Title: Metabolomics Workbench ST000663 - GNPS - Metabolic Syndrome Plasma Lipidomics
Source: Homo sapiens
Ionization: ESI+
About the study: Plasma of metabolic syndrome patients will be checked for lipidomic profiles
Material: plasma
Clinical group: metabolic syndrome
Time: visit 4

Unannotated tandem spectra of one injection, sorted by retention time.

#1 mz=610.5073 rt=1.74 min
mass	575.4656	557.4553	593.4756	523.3583	610.5011	389.3414	435.3453	279.2318	403.3567	539.4454
INTENSITY	100	61	59	31	20	13	12	11	10	9

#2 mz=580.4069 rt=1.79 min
mass	522.3524	184.0732	580.4034	504.3406
INTENSITY	100	15	14	6

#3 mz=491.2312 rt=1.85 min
mass	435.1670	229.0008	183.0402	491.2306	379.1048	165.0308	117.0099	147.0213	361.0930
INTENSITY	100	44	23	18	14	9	5	5	4

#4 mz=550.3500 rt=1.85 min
mass	550.3451	533.2866	184.0724	237.1631	119.0852	297.1339	413.2010	133.0634	309.1320	533.4072
INTENSITY	100	81	67	54	39	15	15	14	12	9

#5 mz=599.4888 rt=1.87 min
mass	319.1940	337.2045	599.4825
INTENSITY	100	23	22

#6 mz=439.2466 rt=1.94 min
mass	319.1935	439.2461	337.2043	379.2155	263.1268	135.0798	207.1017	305.1745	161.1328	133.0630
INTENSITY	100	62	27	20	9	8	6	5	4	4

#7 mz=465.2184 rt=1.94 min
mass	235.1466	331.1459	220.1236	237.1649	465.2184	197.0710	313.1304	119.0872	149.0509	223.1516
INTENSITY	100	58	38	25	21	13	11	8	8	8

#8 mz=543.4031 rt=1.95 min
mass	543.4009	487.1679	525.3717	280.9982	439.1700	483.2133	221.1763	104.1096	487.1457	483.1956
INTENSITY	100	15	5	3	3	2	2	2	2	2

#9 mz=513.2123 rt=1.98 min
mass	457.1501	513.2126	184.0742	494.3566
INTENSITY	100	32	10	4

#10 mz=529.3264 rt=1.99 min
mass	529.3277	473.1243	492.3407	104.1093	499.7911	327.2871	492.2681	463.2072	527.6239	433.2100
INTENSITY	100	27	16	10	7	6	5	4	3	3

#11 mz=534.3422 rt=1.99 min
mass	534.3426	475.2639	474.2697	104.1078	517.2667	328.2891	329.2987	532.5590	439.1167	146.9797
INTENSITY	100	48	16	9	7	6	5	3	3	2

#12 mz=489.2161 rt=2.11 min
mass	433.1529	377.0917	489.2155	321.0283	147.0206	175.0149	244.9970
INTENSITY	100	90	47	41	13	5	4

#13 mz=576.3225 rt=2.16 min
mass	576.3242	88.1135	531.2724	119.0865	263.1265	397.2017	133.0647	411.1819	307.1140	433.1524
INTENSITY	100	27	22	11	4	3	2	1	1	1

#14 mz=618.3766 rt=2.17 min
mass	618.3754	88.1133	531.2792
INTENSITY	100	32	2

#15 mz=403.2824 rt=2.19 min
mass	403.2813	311.2274	343.1894	297.1985	311.2397	229.1651	173.1330	171.1160	293.2163	141.0730
INTENSITY	100	19	8	7	7	6	6	5	5	5

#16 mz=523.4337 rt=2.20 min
mass	184.0706	523.4354	185.0775	505.4349	505.4130	505.3392	519.2648	463.3064	104.1107	124.9974
INTENSITY	100	61	60	37	27	21	16	15	12	11

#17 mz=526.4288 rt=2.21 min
mass	184.0731	185.0760	186.0785	508.3674	125.0000
INTENSITY	100	57	29	12	7

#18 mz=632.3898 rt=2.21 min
mass	632.3927	102.1284	533.2722	299.2641	573.4153	369.2032	353.2071	572.2729	533.2999	531.2827
INTENSITY	100	27	4	3	3	2	2	2	2	1

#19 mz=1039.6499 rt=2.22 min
mass	783.4008	534.2781	533.2757	532.2788	727.3438	1039.6586	919.6057	979.5096	549.3101	531.2758
INTENSITY	100	44	42	41	39	33	32	24	24	20

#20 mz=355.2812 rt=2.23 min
mass	295.1948	313.2039	355.2774
INTENSITY	100	49	4

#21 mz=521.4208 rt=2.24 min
mass	521.4139	503.4053	504.2564	184.0719	486.4001	461.2272	327.2191	479.2105	461.2640	377.0982
INTENSITY	100	97	23	21	17	17	12	11	11	10

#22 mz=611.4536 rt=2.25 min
mass	295.1940	551.4348	313.2042	611.4521	576.4676	569.4502	558.4611	594.4846	355.2196	280.2356
INTENSITY	100	87	55	35	17	16	14	10	9	8

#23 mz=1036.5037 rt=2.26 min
mass	531.2743	548.3016	1036.5133	650.4236	397.2024	263.1231	119.0851	976.5077	133.0655	524.3635
INTENSITY	100	44	35	13	10	9	8	6	5	4

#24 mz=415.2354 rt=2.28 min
mass	295.1939	313.2050	355.2172	331.2188	119.0875	373.2216	373.2432
INTENSITY	100	43	28	8	5	5	4

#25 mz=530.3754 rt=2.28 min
mass	530.3785	471.3069	341.3056	347.3128	427.2820	528.6858	104.1062
INTENSITY	100	36	13	7	2	1	1

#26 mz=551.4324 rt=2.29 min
mass	534.2916	295.1933	551.4347	119.0872	238.1661	313.2051	237.1677	120.0890	297.1344	133.0637
INTENSITY	100	89	58	36	31	31	22	15	10	8

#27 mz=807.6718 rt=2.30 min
mass	453.2540	551.4340	747.4370	319.1921	393.2343	747.4655	295.1935	313.2108	747.5790	551.4521
INTENSITY	100	88	83	58	43	38	37	24	16	16

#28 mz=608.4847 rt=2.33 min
mass	184.0715	573.4478	608.4764	591.4558	279.2296	555.4407	401.3406	591.3199	277.2173	473.3635
INTENSITY	100	91	76	69	37	27	17	16	12	11

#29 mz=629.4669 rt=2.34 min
mass	629.4677	219.1750	296.2244	394.1874	163.1095	611.4764	468.2196	612.3554	372.0869	372.1060
INTENSITY	100	13	12	12	10	10	9	8	6	6

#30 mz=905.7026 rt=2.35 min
mass	649.4717	905.6948	533.2864	845.5679	551.3193	845.6190	534.2845	551.2714	524.3768	393.2315
INTENSITY	100	26	22	20	12	11	8	8	7	6
